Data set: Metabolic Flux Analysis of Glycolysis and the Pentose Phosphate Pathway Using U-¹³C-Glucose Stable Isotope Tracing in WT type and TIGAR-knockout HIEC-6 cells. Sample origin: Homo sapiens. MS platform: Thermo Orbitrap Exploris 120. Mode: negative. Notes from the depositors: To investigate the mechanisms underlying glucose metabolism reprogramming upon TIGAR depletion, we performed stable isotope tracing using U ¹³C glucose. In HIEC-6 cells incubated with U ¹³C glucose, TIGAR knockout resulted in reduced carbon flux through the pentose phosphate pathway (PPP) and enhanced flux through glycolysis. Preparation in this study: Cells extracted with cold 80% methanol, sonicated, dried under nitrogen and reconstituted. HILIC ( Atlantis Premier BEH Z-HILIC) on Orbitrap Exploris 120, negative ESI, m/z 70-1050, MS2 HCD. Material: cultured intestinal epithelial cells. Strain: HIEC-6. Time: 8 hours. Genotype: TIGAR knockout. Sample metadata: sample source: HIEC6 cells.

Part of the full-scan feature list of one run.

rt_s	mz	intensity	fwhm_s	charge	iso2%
223	356.941	2.6e5	4	-	-
224	882.765	6.2e5	5	1	67
224	408.911	4.1e5	5	-	-
224	826.856	2.3e5	5	1	60
224	534.923	1.9e5	5	-	-
224	433.925	2.5e5	5	-	-
224	434.948	1.1e6	6	-	-
224	436.946	2.6e5	5	-	-
224	235.979	2.9e5	28	-	-
224	604.865	2.8e5	7	-	-
225	128.035	9.8e5	1	-	-
225	215.034	8.3e5	2	1	-
225	320.997	1.8e5	3	-	-
225	119.017	4.4e5	2	-	-
226	158.939	9.5e5	2	-	-
226	92.034	9.2e5	3	-	-
226	670.837	2.1e5	4	-	-
226	195.044	1.9e5	5	-	-
226	513.931	1.8e5	9	-	-
226	236.971	1.8e6	13	-	-
226	221.031	9.9e5	2	1	-
226	128.035	8.5e5	5	-	-
226	119.017	5.4e5	1	-	-
226	130.087	5.2e5	5	-	-
226	208.119	4.6e5	2	1	-
226	148.007	3.1e5	2	-	-
226	112.986	2.6e5	18	-	-
226	118.051	2.3e5	3	-	-
226	134.047	2.2e5	7	-	-
226	211.082	3.0e5	2	-	-
226	298.130	2.1e5	6	-	-
226	187.092	1.9e5	3	-	-
228	116.929	1.7e6	2	-	-
228	98.949	4.0e5	4	-	-
228	83.025	1.9e5	6	-	-
228	117.929	3.9e5	2	-	-
228	159.939	2.2e5	3	-	-
229	236.953	3.7e5	5	-	-
230	114.949	2.8e5	4	-	-
230	154.947	2.2e5	6	-	-
